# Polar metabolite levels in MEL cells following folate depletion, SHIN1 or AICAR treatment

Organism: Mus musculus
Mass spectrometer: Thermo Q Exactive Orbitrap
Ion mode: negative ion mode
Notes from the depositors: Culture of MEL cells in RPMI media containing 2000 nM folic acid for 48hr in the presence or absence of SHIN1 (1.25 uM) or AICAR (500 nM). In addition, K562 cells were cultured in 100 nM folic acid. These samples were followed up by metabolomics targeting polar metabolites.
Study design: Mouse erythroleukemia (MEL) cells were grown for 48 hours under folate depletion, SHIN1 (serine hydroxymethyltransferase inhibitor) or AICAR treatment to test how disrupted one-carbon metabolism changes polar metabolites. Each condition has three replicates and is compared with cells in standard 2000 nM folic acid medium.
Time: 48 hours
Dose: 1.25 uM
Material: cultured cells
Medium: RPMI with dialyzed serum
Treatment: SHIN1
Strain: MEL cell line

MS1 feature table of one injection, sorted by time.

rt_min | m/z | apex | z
13.07 | 351.038 | 9.0e5 | 1
13.07 | 207.014 | 7.7e5 | 1
13.07 | 423.022 | 6.0e5 | -
13.07 | 279.053 | 3.4e5 | -
13.07 | 146.993 | 2.2e5 | -
13.07 | 393.012 | 1.8e5 | -
13.07 | 422.026 | 1.3e5 | -
13.07 | 258.025 | 1.3e5 | -
13.07 | 200.020 | 8.4e4 | -
13.07 | 177.004 | 7.2e4 | -
13.09 | 579.027 | 2.8e5 | 1
13.09 | 350.037 | 1.7e5 | -
13.09 | 276.036 | 8.0e4 | -
13.09 | 232.042 | 5.9e4 | -
13.12 | 465.093 | 8.6e5 | 1
13.12 | 442.017 | 1.2e5 | -
13.12 | 487.075 | 9.1e4 | -
13.12 | 196.050 | 6.9e4 | -
13.14 | 272.471 | 6.6e4 | -
13.14 | 559.930 | 6.2e4 | -
13.17 | 271.472 | 6.3e5 | 2
13.17 | 361.041 | 4.5e5 | 1
13.17 | 374.037 | 4.1e5 | 1
13.17 | 565.933 | 1.0e5 | 1
13.17 | 170.046 | 5.7e4 | -
13.19 | 286.020 | 8.8e4 | -
13.19 | 386.034 | 8.0e4 | -
13.19 | 141.019 | 6.4e4 | -
13.19 | 157.014 | 6.4e4 | -
13.19 | 282.993 | 5.6e4 | -
13.27 | 453.066 | 7.4e5 | 1
13.27 | 321.046 | 1.9e5 | 1
13.29 | 231.014 | 7.0e5 | 1
13.29 | 226.029 | 5.8e5 | 2
13.29 | 159.030 | 3.0e5 | 1
13.29 | 163.025 | 2.3e5 | -
13.29 | 332.062 | 1.7e5 | 1
13.29 | 289.020 | 1.3e5 | -
13.29 | 235.009 | 9.7e4 | -
13.29 | 475.048 | 8.9e4 | -
